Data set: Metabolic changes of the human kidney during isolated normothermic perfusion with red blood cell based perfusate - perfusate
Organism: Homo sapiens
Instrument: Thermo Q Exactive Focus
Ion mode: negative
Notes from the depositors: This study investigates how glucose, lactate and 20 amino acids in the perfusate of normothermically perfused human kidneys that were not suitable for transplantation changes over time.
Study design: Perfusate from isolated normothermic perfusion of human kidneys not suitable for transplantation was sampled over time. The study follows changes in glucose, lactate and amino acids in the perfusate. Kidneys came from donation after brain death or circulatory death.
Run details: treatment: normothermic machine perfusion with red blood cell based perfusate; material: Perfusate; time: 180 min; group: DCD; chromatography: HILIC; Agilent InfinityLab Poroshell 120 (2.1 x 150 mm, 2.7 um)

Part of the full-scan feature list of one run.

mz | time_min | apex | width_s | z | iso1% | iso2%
315.041 | 2.00 | 1.3e5 | 6 | - | - | -
537.489 | 2.00 | 1.2e5 | 2 | 1 | 45 | -
565.520 | 2.00 | 1.1e5 | 2 | 1 | 38 | -
344.286 | 2.00 | 1.0e5 | 3 | - | - | -
215.033 | 2.00 | 9.7e4 | 10 | - | - | -
570.351 | 2.00 | 9.4e4 | 2 | - | - | -
365.237 | 2.00 | 8.8e4 | 2 | - | - | -
567.536 | 2.00 | 8.1e4 | 2 | - | - | -
378.312 | 2.00 | 7.0e4 | 2 | - | - | -
289.194 | 2.00 | 6.9e4 | 2 | - | - | -
268.801 | 2.00 | 6.8e4 | 15 | - | - | -
343.220 | 2.00 | 6.0e4 | 2 | - | - | -
270.088 | 2.00 | 5.5e4 | 9 | - | - | -
434.893 | 2.00 | 5.4e4 | 2 | - | - | -
285.134 | 2.00 | 5.1e4 | 1 | - | - | -
92.025 | 2.00 | 5.1e4 | 8 | - | - | -
250.112 | 2.00 | 4.4e4 | 8 | - | - | -
258.921 | 2.00 | 4.4e4 | 5 | - | - | -
270.798 | 2.00 | 4.0e4 | 19 | - | - | -
116.043 | 2.00 | 3.5e4 | 11 | - | - | -
327.180 | 2.00 | 3.5e4 | 6 | - | - | -
202.997 | 2.00 | 3.4e4 | 3 | - | - | -
357.937 | 2.00 | 3.4e4 | 3 | - | - | -
202.960 | 2.00 | 3.3e4 | 12 | - | - | -
147.012 | 2.00 | 3.2e4 | 10 | - | - | -
244.961 | 2.00 | 3.2e4 | 7 | - | - | -
86.025 | 2.00 | 3.0e4 | 14 | - | - | -
246.075 | 2.00 | 3.0e4 | 2 | - | - | -
511.473 | 2.01 | 2.5e5 | 2 | 1 | 35 | -
510.611 | 2.01 | 2.2e5 | 2 | - | - | -
280.992 | 2.01 | 1.8e5 | 2 | - | - | -
301.238 | 2.01 | 1.6e5 | 3 | - | - | -
239.202 | 2.01 | 1.6e5 | 2 | - | - | -
542.319 | 2.01 | 1.4e5 | 2 | - | - | -
124.984 | 2.01 | 1.0e5 | 14 | - | - | -
404.015 | 2.01 | 1.0e5 | 10 | - | - | -
337.205 | 2.01 | 8.6e4 | 2 | - | - | -
538.642 | 2.01 | 7.5e4 | 1 | - | - | -
302.985 | 2.01 | 7.4e4 | 3 | - | - | -
561.487 | 2.01 | 6.7e4 | 1 | - | - | -
137.024 | 2.01 | 6.2e4 | 3 | - | - | -
179.057 | 2.01 | 6.0e4 | 9 | - | - | -
266.804 | 2.01 | 5.0e4 | 11 | - | - | -
179.083 | 2.01 | 4.8e4 | 2 | - | - | -
231.921 | 2.01 | 4.5e4 | 13 | - | - | -
88.004 | 2.01 | 3.6e4 | 9 | - | - | -
226.007 | 2.01 | 3.6e4 | 4 | - | - | -
173.005 | 2.01 | 3.4e4 | 7 | - | - | -
349.352 | 2.01 | 2.3e5 | 2 | - | - | -
229.058 | 2.01 | 2.3e5 | 4 | - | - | -
313.386 | 2.01 | 1.8e5 | 2 | - | - | -
225.186 | 2.01 | 1.8e5 | 2 | - | - | -
327.254 | 2.01 | 1.4e5 | 2 | - | - | -
336.374 | 2.01 | 1.4e5 | 2 | - | - | -
312.330 | 2.01 | 1.1e5 | 2 | - | - | -
187.097 | 2.01 | 1.0e5 | 2 | - | - | -
152.002 | 2.01 | 9.7e4 | 2 | - | - | -
329.922 | 2.01 | 9.5e4 | 8 | - | - | -
338.961 | 2.01 | 8.8e4 | 3 | - | - | -
315.382 | 2.01 | 8.7e4 | 2 | - | - | -
323.189 | 2.01 | 8.5e4 | 2 | - | - | -
300.376 | 2.01 | 8.0e4 | 3 | - | - | -
251.352 | 2.01 | 7.9e4 | 2 | - | - | -
326.048 | 2.01 | 7.7e4 | 6 | - | - | -
214.047 | 2.01 | 6.8e4 | 3 | - | - | -
279.994 | 2.01 | 6.1e4 | 2 | - | - | -
399.348 | 2.01 | 6.0e4 | 2 | - | - | -
289.342 | 2.01 | 6.0e4 | 2 | - | - | -
95.980 | 2.01 | 6.0e4 | 9 | - | - | -
76.970 | 2.01 | 5.5e4 | 9 | - | - | -
533.455 | 2.01 | 5.2e4 | 1 | - | - | -
425.364 | 2.01 | 5.2e4 | 4 | - | - | -
377.451 | 2.01 | 5.2e4 | 2 | - | - | -
187.028 | 2.01 | 4.7e4 | 2 | - | - | -
287.222 | 2.01 | 4.4e4 | 2 | - | - | -
340.958 | 2.01 | 4.1e4 | 2 | - | - | -
197.031 | 2.01 | 3.7e4 | 10 | - | - | -
302.066 | 2.01 | 3.3e4 | 3 | - | - | -
169.064 | 2.01 | 3.0e4 | 11 | - | - | -
213.186 | 2.02 | 2.0e5 | 3 | - | - | -
297.243 | 2.02 | 1.6e5 | 4 | - | - | -
239.096 | 2.02 | 1.4e5 | 2 | - | - | -
174.887 | 2.02 | 1.3e5 | 11 | - | - | -
225.111 | 2.02 | 1.3e5 | 2 | - | - | -
238.343 | 2.02 | 7.0e4 | 2 | - | - | -
173.082 | 2.02 | 5.6e4 | 4 | - | - | -
313.238 | 2.02 | 5.6e4 | 3 | - | - | -
131.957 | 2.02 | 5.0e4 | 10 | - | - | -
209.057 | 2.02 | 4.0e4 | 2 | - | - | -
197.155 | 2.02 | 3.9e4 | 3 | - | - | -
205.124 | 2.02 | 3.8e4 | 4 | - | - | -
152.884 | 2.02 | 2.3e5 | 18 | - | - | -
150.887 | 2.02 | 2.1e5 | 18 | - | - | -
272.063 | 2.02 | 1.1e5 | 8 | - | - | -
145.051 | 2.02 | 1.1e5 | 3 | - | - | -
437.973 | 2.02 | 6.8e4 | 5 | - | - | -
241.012 | 2.02 | 6.8e4 | 4 | - | - | -
248.080 | 2.02 | 6.6e4 | 3 | - | - | -
201.066 | 2.02 | 5.5e4 | 2 | - | - | -
369.301 | 2.02 | 3.4e4 | 2 | - | - | -
